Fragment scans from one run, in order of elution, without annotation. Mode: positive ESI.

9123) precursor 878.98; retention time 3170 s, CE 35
{485.5255, 5405}
{554.2038, 4375}
{639.2280, 4231}
{717.9006, 10000}
{746.2904, 8354}
{767.5808, 9336}
{802.6872, 4204}
{803.4821, 4233}
{804.3062, 4841}
{818.6603, 6416}
{821.1703, 3555}
{835.3237, 3538}
{844.1932, 4521}
{864.8989, 6108}

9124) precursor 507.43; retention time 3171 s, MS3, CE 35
{173.7483, 466}
{249.1655, 290}
{250.4143, 486}
{435.9723, 331}
{447.4091, 776}
{448.3680, 10000}
{475.1112, 205}

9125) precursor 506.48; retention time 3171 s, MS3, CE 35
{162.6178, 382}
{181.0963, 361}
{311.2388, 703}
{312.4902, 245}
{407.5224, 477}
{447.3425, 10000}
{448.3281, 2773}

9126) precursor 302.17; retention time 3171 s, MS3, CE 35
{111.9459, 1284}
{148.9941, 240}
{158.9517, 231}
{161.2155, 817}
{188.9656, 6914}
{216.9987, 2693}
{273.0965, 1584}
{274.2197, 10000}
{284.1011, 402}

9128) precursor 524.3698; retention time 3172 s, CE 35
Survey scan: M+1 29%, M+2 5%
{183.9867, 988}
{430.7028, 227}
{506.4527, 10000}

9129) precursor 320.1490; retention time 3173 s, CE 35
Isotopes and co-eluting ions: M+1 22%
{169.9767, 543}
{302.1993, 10000}

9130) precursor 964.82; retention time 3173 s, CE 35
{607.7187, 1532}
{616.0047, 5098}
{639.4779, 3049}
{659.6071, 10000}
{773.9913, 4531}
{790.1981, 2465}
{911.8245, 5308}
{932.2877, 1049}
{946.4280, 5093}

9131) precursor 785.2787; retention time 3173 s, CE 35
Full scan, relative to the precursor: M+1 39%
{461.1618, 1378}
{478.4007, 10000}
{479.1548, 7900}
{485.8806, 649}
{508.2674, 651}
{538.5813, 1434}
{587.2047, 1323}
{610.4075, 1482}
{617.2651, 794}
{649.2027, 850}
{708.6855, 5439}
{733.4900, 3164}
{767.9242, 7896}

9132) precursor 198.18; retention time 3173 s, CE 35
{68.9799, 4146}
{80.9798, 2847}
{82.9574, 4797}
{93.1045, 4543}
{94.9888, 4907}
{97.0124, 10000}
{106.9098, 4290}
{110.9124, 7021}
{121.0893, 7725}
{125.0529, 4014}
{128.0171, 3540}
{151.9955, 5635}
{156.8917, 2798}
{180.1561, 8501}

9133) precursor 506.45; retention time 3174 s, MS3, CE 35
{162.8777, 568}
{166.2515, 266}
{311.4702, 516}
{323.2991, 450}
{447.4005, 10000}

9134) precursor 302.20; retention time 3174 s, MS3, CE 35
{86.0501, 451}
{111.9793, 2189}
{160.9813, 696}
{189.0150, 6182}
{191.0912, 861}
{216.9388, 3103}
{256.3477, 261}
{273.0985, 1674}
{274.1204, 10000}

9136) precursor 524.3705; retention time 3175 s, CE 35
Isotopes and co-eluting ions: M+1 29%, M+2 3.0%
{184.1158, 1481}
{506.4583, 10000}

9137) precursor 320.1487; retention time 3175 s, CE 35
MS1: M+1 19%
{170.0161, 494}
{302.1607, 10000}

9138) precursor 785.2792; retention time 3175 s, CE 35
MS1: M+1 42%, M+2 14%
{401.1112, 370}
{478.1926, 4219}
{479.2768, 10000}
{534.0931, 663}
{573.0800, 554}
{624.7604, 361}
{657.2916, 484}
{691.8373, 734}
{695.3182, 405}
{698.4828, 673}
{713.2747, 400}
{757.9254, 1639}
{760.4124, 2639}
{768.2839, 1133}

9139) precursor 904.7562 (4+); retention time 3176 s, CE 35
{967.6701, 1798}
{1032.7867, 1420}
{1068.2887, 1378}
{1124.6228, 1232}
{1832.0045, 1427}
{1856.6764, 1290}
{1904.6659, 1235}
{1932.5726, 10000}
{1945.4838, 1327}
{1968.2931, 1061}
{1980.6134, 1212}
{1981.4304, 3342}
{1984.9457, 2632}
{1993.3290, 2544}

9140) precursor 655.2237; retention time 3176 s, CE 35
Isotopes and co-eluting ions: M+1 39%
{278.2938, 253}
{315.2599, 498}
{328.1929, 4634}
{332.2554, 252}
{459.2179, 1537}
{461.3973, 8389}
{462.1566, 452}
{479.2811, 10000}
{505.2518, 1169}
{551.5215, 289}
{611.6507, 809}
{619.1304, 377}
{637.2530, 1971}
{646.2861, 378}

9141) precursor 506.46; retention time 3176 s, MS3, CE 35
{311.3523, 351}
{447.3460, 10000}

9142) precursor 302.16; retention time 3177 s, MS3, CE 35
{86.0366, 361}
{112.0054, 1613}
{159.0161, 474}
{161.1492, 879}
{189.0316, 4373}
{191.1317, 240}
{216.9855, 2937}
{273.1360, 1694}
{274.1814, 10000}
{284.3011, 831}

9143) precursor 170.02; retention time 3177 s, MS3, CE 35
{56.8390, 333}
{85.9803, 10000}
{152.0925, 3118}

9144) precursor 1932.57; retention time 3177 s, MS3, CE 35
{1741.0090, 1744}
{1748.6460, 1689}
{1764.2991, 1465}
{1798.9700, 3059}
{1844.5398, 2498}
{1854.4626, 3438}
{1862.2214, 2620}
{1867.3772, 10000}
{1893.6179, 2588}
{1910.8630, 1962}
{1925.2312, 3359}
{1928.4814, 4092}
{1929.4368, 2278}
{1930.2649, 3672}

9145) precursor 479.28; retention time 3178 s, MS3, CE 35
{269.3896, 901}
{300.9967, 2517}
{302.9175, 912}
{328.3920, 2389}
{329.1186, 506}
{461.6255, 3484}
{462.2752, 10000}

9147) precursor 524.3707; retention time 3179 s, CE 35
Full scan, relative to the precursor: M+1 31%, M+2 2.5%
{184.0232, 1226}
{465.5624, 203}
{506.5407, 10000}

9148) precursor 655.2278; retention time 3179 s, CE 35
{314.8987, 361}
{328.2452, 4568}
{335.3939, 295}
{373.7149, 362}
{461.3176, 10000}
{479.3173, 6279}
{490.4242, 308}
{498.4962, 772}
{505.2244, 2266}
{581.4492, 648}
{596.3900, 322}
{611.2598, 427}
{637.2450, 1476}
{647.6483, 561}

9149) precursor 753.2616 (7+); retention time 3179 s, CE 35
{710.2584, 1610}
{767.4055, 2446}
{795.9321, 2678}
{821.4784, 3735}
{843.7836, 1223}
{1663.4973, 1379}
{1872.2028, 1467}
{1877.0217, 963}
{1888.3558, 4226}
{1916.9462, 6309}
{1934.5831, 10000}
{1957.7283, 1453}
{1971.7086, 3330}
{1997.1776, 2214}

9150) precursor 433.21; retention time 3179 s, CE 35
{216.9634, 266}
{234.2136, 836}
{302.1688, 348}
{314.0240, 360}
{320.1953, 10000}
{357.2754, 216}
{372.3810, 432}
{375.9941, 352}
{406.2158, 286}
{414.1813, 616}
{415.2525, 886}
{417.2108, 1510}
{418.2278, 345}
{423.8614, 553}

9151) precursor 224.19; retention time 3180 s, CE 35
{166.1904, 257}
{168.0333, 425}
{177.8991, 472}
{180.1286, 211}
{182.9534, 5479}
{207.1340, 10000}

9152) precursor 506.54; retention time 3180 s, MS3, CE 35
{162.9940, 286}
{267.0780, 243}
{311.4064, 651}
{447.3837, 10000}
{489.2756, 258}

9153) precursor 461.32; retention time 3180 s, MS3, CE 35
{260.9928, 4446}
{325.2432, 1116}
{374.4687, 2091}
{433.3756, 830}
{445.3094, 10000}
{446.3422, 4753}

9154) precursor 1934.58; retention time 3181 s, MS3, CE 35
{614.1788, 617}
{628.5526, 338}
{1602.3999, 338}
{1724.2246, 1086}
{1736.7996, 1475}
{1783.0701, 1294}
{1850.8345, 695}
{1857.8083, 621}
{1862.8230, 8081}
{1868.2751, 363}
{1891.1516, 693}
{1915.3093, 3071}
{1916.9355, 565}
{1932.2200, 10000}

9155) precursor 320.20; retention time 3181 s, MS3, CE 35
{170.0971, 1366}
{302.1264, 10000}

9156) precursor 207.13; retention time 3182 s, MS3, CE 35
{88.9258, 660}
{133.0393, 5566}
{144.9898, 2571}
{151.0029, 10000}
{188.9564, 408}

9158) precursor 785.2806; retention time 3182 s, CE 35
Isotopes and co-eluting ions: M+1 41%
{460.5463, 439}
{478.1585, 10000}
{547.3364, 466}
{606.7133, 602}
{667.6791, 532}
{741.0856, 286}

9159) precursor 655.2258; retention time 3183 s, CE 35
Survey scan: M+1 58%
{221.1135, 496}
{328.1095, 5020}
{340.9229, 227}
{459.3603, 578}
{461.2310, 10000}
{462.2222, 717}
{478.1482, 301}
{479.3162, 5562}
{505.0958, 997}
{589.7233, 351}
{600.9971, 417}
{623.0174, 250}
{637.1551, 1868}
{647.2017, 436}

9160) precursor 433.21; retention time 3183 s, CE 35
{302.1784, 496}
{320.1595, 10000}
{345.1850, 806}
{368.9997, 320}
{369.9084, 607}
{402.2697, 1003}

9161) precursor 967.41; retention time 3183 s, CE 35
{364.3157, 3540}
{495.4871, 2500}
{496.5172, 2412}
{630.3687, 3623}
{641.2343, 1895}
{748.7710, 2324}
{829.2733, 1335}
{837.5081, 1615}
{903.4359, 3113}
{906.3167, 4126}
{918.5224, 10000}
{935.2101, 2126}
{948.9630, 3811}
{949.6771, 3257}

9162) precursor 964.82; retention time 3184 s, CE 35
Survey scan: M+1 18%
{401.4493, 4678}
{718.7657, 3826}
{722.3225, 3862}
{731.1191, 7197}
{793.4927, 10000}
{807.2112, 7871}
{808.6750, 3899}
{846.1376, 5581}
{886.9327, 4121}
{928.2905, 7168}
{929.5250, 4539}
{945.9396, 5132}
{946.7940, 4590}
{955.4828, 6313}

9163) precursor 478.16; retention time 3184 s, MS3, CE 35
{450.3994, 2700}
{460.3384, 10000}

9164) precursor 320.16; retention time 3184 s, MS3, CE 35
{170.0170, 1348}
{302.2165, 10000}

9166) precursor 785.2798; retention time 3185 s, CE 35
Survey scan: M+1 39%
{388.4404, 231}
{478.3664, 10000}
{511.1185, 968}
{515.2554, 1162}
{561.1647, 1035}
{566.8694, 589}
{687.3950, 1146}
{721.2822, 1057}
{732.9064, 3096}
{738.7333, 865}
{767.4140, 3997}
{768.7082, 217}
{774.0466, 2419}

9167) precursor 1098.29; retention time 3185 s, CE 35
{513.7094, 1390}
{709.4095, 1864}
{861.9052, 1157}
{1037.0820, 10000}
{1073.8307, 4341}

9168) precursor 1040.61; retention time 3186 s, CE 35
{528.8242, 2260}
{811.9186, 1770}
{908.9375, 3259}
{909.5530, 10000}
{1025.2114, 4634}
{1029.8503, 3691}

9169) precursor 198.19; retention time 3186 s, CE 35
{68.9612, 2764}
{80.9782, 3296}
{82.9265, 6270}
{94.9389, 2410}
{96.9732, 6899}
{99.9745, 3105}
{106.9510, 5859}
{111.0114, 4023}
{120.9608, 2969}
{124.9385, 3118}
{152.0148, 2335}
{156.8521, 2703}
{180.0560, 10000}
{181.0956, 3252}

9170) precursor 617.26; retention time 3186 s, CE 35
{339.2773, 1927}
{461.4559, 874}
{552.1049, 2113}
{556.7593, 1478}
{558.1478, 1963}
{568.6450, 970}
{573.2499, 2410}
{576.6481, 1963}
{581.1992, 1696}
{586.8320, 997}
{589.8547, 1265}
{592.4492, 1377}
{598.5529, 1534}
{599.3546, 10000}

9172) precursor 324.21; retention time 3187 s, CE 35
{212.1780, 400}
{268.1426, 10000}

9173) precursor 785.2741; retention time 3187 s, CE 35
{225.0501, 1853}
{355.3156, 3440}
{443.2260, 1965}
{478.1396, 10000}
{699.1812, 5322}
{734.7498, 2361}

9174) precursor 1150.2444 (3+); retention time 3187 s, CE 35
{1065.8586, 1155}
{1106.5419, 1573}
{1320.5826, 1906}
{1770.0853, 1149}
{1829.1632, 2500}
{1878.0306, 1238}
{1905.0872, 10000}
{1918.8787, 1097}
{1930.7626, 1290}
{1955.9724, 2532}
{1968.5253, 2195}
{1974.2834, 2186}
{1993.5587, 4038}
{1997.5590, 4590}

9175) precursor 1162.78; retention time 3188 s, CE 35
{557.2172, 938}
{660.9368, 1216}
{769.9222, 507}
{847.1133, 1766}
{891.1937, 5454}
{962.8541, 637}
{980.5348, 3037}
{981.2296, 954}
{1017.1721, 2747}
{1082.8657, 1022}
{1128.0079, 2045}
{1142.7113, 3057}
{1143.7085, 10000}
{1148.1431, 641}

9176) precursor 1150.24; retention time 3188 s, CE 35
{761.8533, 3015}
{940.6106, 3267}
{950.6593, 5806}
{987.1523, 3271}
{1019.3409, 5972}
{1024.1847, 5679}
{1051.7822, 3704}
{1058.9565, 3279}
{1068.7247, 4463}
{1076.3459, 5308}
{1097.1302, 10000}
{1106.3658, 3677}
{1129.1429, 3767}
{1131.7019, 3167}

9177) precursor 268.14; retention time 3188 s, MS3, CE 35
{212.0542, 10000}
{252.1633, 536}

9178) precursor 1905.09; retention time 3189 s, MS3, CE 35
{548.8016, 2620}
{1327.6646, 3337}
{1630.6005, 2389}
{1710.5343, 4500}
{1727.8479, 10000}
{1765.3455, 5278}
{1812.4740, 3174}
{1827.1499, 2568}
{1860.5846, 7012}
{1868.3052, 2827}
{1886.1212, 4587}
{1897.7030, 9819}
{1900.2809, 2568}
{1900.9431, 2993}

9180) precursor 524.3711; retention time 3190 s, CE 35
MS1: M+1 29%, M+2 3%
{184.1272, 522}
{506.4827, 10000}
{507.4939, 4597}

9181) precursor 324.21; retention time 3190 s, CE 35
{212.0998, 224}
{268.1369, 10000}

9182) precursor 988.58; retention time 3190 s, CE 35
{636.2532, 4338}
{745.8097, 5269}
{814.4816, 2900}
{850.3264, 4800}
{861.8398, 5215}
{909.3245, 5190}
{924.7048, 2443}
{926.9769, 2346}
{931.1808, 9209}
{937.2252, 5508}
{939.4832, 2207}
{967.2029, 9810}
{970.4014, 5454}
{972.0966, 10000}

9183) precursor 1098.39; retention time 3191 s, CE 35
{575.4916, 576}
{858.7317, 1409}
{913.3817, 980}
{949.3191, 1041}
{1027.7926, 1230}
{1037.2871, 3157}
{1055.7698, 327}
{1064.6299, 630}
{1071.4480, 10000}
{1081.4661, 1006}
{1083.4360, 928}

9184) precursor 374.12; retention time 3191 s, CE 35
{333.1064, 10000}
{351.1188, 522}
{356.2953, 331}

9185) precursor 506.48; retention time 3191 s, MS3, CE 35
{162.9146, 512}
{164.0763, 443}
{184.4341, 861}
{310.7580, 634}
{311.4826, 850}
{321.4343, 253}
{447.3309, 10000}
{448.3463, 6968}

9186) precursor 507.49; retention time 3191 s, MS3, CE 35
{155.2491, 1265}
{291.3784, 360}
{448.1429, 10000}
{489.6625, 895}

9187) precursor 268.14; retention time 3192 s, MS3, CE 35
{212.1320, 10000}
{252.1783, 612}

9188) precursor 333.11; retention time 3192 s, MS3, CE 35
{288.1762, 869}
{303.1015, 437}
{318.1515, 10000}

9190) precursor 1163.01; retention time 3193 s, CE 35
{458.0770, 2795}
{761.1063, 3525}
{780.3997, 2561}
{830.9990, 10000}
{971.3190, 740}
{1090.2267, 1153}
{1095.9714, 2517}
{1102.4299, 4377}
{1136.0040, 4700}
{1145.6263, 1766}

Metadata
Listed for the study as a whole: food metagenome, blank sample
Acquired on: LTQ-FT (Thermo Fisher Scientific)
Sample: organism: food metagenome; food: Pork sausage Vienna
Title: Untargeted metabolome analysis of foods using LC-MS (1)
